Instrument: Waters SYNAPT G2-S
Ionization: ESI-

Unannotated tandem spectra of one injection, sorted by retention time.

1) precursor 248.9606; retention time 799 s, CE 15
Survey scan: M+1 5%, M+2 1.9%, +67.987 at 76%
strong (>30%): m/z 100.8692,232.1342,100.8738,223.0829,218.8413,95.1251,92.8855,236.2733,241.0648,141.0614

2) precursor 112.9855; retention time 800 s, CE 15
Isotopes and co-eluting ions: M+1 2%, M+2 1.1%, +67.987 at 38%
strong (>30%): m/z 85.6373,91.2660,68.8863,51.1686

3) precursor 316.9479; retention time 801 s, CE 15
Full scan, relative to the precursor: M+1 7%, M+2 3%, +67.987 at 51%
strong (>30%): m/z 112.9854,291.9871,208.0883,157.0411,205.1593
medium (10-30%): m/z 116.9307,255.9854,238.1114

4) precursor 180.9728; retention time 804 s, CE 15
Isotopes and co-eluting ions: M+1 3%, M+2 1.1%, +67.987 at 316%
strong (>30%): m/z 107.0314,173.9507,119.0514,107.1142,168.9805,107.1329
medium (10-30%): m/z 112.8726,120.0547,89.9584

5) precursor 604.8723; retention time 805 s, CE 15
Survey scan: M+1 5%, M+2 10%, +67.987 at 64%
strong (>30%): m/z 174.9566,311.1724,304.9162,311.1650,146.9611
medium (10-30%): m/z 130.9695,130.9274,306.9097,232.8913,451.7419

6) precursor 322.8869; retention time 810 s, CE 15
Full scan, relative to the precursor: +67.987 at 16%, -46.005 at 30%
strong (>30%): m/z 183.0123,197.0267
medium (10-30%): m/z 169.8616,160.9244,239.0764,102.9492,174.9558,226.0659,243.8354,133.0647

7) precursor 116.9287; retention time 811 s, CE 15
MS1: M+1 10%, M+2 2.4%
strong (>30%): m/z 99.9260,116.9291
weak (<10%): m/z 100.1107,100.9254,101.9214,77.1068,100.9174

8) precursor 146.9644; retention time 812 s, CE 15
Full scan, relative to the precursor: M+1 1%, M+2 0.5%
strong (>30%): m/z 54.6609,124.7083,56.0858,132.9294

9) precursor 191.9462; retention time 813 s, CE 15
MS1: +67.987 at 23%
strong (>30%): m/z 160.8421
medium (10-30%): m/z 158.8466

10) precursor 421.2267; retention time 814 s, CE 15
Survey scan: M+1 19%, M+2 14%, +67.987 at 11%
strong (>30%): m/z 328.7592,421.2262,208.8245,100.9280,247.8150,184.8636,116.9283,343.7151,286.8023,156.8927

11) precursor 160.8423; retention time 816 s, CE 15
strong (>30%): m/z 143.8979

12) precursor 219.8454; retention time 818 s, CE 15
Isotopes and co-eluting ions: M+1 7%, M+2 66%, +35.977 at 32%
strong (>30%): m/z 172.9729,166.8670,160.0521,156.9420,184.8762
medium (10-30%): m/z 160.8640

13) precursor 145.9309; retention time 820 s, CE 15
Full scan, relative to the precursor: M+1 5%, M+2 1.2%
strong (>30%): m/z 66.2214,117.0443,104.6879,95.4389
medium (10-30%): m/z 62.6090,82.4090,130.7484,118.0757,68.6422,132.3122

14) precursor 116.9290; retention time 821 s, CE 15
strong (>30%): m/z 99.9251,100.9266,101.8817

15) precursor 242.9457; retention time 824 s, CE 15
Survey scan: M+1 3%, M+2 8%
strong (>30%): m/z 208.8672,86.9754,164.0713
medium (10-30%): m/z 149.8993,150.9181,208.8595,152.8945,206.8215,207.8550,120.0075

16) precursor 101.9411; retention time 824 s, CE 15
strong (>30%): m/z 66.1366,96.2060

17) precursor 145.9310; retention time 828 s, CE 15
strong (>30%): m/z 59.0334,102.9708,118.9417,126.9228,94.9913

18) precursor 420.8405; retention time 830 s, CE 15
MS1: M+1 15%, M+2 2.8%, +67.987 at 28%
strong (>30%): m/z 206.8506,102.9490,218.8704,149.9075,174.8788,294.8353
medium (10-30%): m/z 248.8465,204.8548,356.8271,148.9000

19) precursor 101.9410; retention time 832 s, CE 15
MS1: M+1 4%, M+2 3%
strong (>30%): m/z 88.3553

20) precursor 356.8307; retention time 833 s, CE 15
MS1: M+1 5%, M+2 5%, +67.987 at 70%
strong (>30%): m/z 206.8516
medium (10-30%): m/z 132.9067,150.9132,207.8517,250.8431,227.8829,166.9088,204.8318,205.8424,148.8997

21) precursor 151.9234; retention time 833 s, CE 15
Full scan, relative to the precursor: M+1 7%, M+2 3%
strong (>30%): m/z 136.9491

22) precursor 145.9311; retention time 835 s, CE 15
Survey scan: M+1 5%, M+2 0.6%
strong (>30%): m/z 65.9050,105.2725,81.7840,126.2964

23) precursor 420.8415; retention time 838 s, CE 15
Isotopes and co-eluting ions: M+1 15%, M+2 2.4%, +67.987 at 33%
strong (>30%): m/z 206.8512,174.8801,146.9384,222.8450,151.9254,149.9081,218.8668,204.8558,250.8410
medium (10-30%): m/z 102.9501

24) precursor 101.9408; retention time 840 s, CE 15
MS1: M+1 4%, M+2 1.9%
strong (>30%): m/z 59.8683

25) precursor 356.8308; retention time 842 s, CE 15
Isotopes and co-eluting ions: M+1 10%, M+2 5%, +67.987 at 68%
strong (>30%): m/z 206.8498,250.8369,204.8357,150.9191
medium (10-30%): m/z 227.8456,208.8489,222.8416,132.9047,243.8823,160.9734

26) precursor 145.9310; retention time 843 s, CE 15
strong (>30%): m/z 64.4209,117.4087,140.7925,68.4186,63.2043,95.1622

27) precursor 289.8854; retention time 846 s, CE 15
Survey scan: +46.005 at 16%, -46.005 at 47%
strong (>30%): m/z 227.8839,150.8250,208.8672,225.8657,145.0699,139.8918,229.8574,245.8596,213.8192,226.8749

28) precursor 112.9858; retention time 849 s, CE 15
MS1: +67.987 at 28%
strong (>30%): m/z 99.9834

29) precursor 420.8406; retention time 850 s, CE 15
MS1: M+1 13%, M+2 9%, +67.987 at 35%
strong (>30%): m/z 250.8387,151.9224,218.8701,174.8793,149.9096,239.9039,206.8527,130.8882,206.8483
medium (10-30%): m/z 118.9411

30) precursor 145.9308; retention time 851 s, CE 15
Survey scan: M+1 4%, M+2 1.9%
strong (>30%): m/z 111.9832,138.3275,50.5066,112.1063,113.6741,109.4542
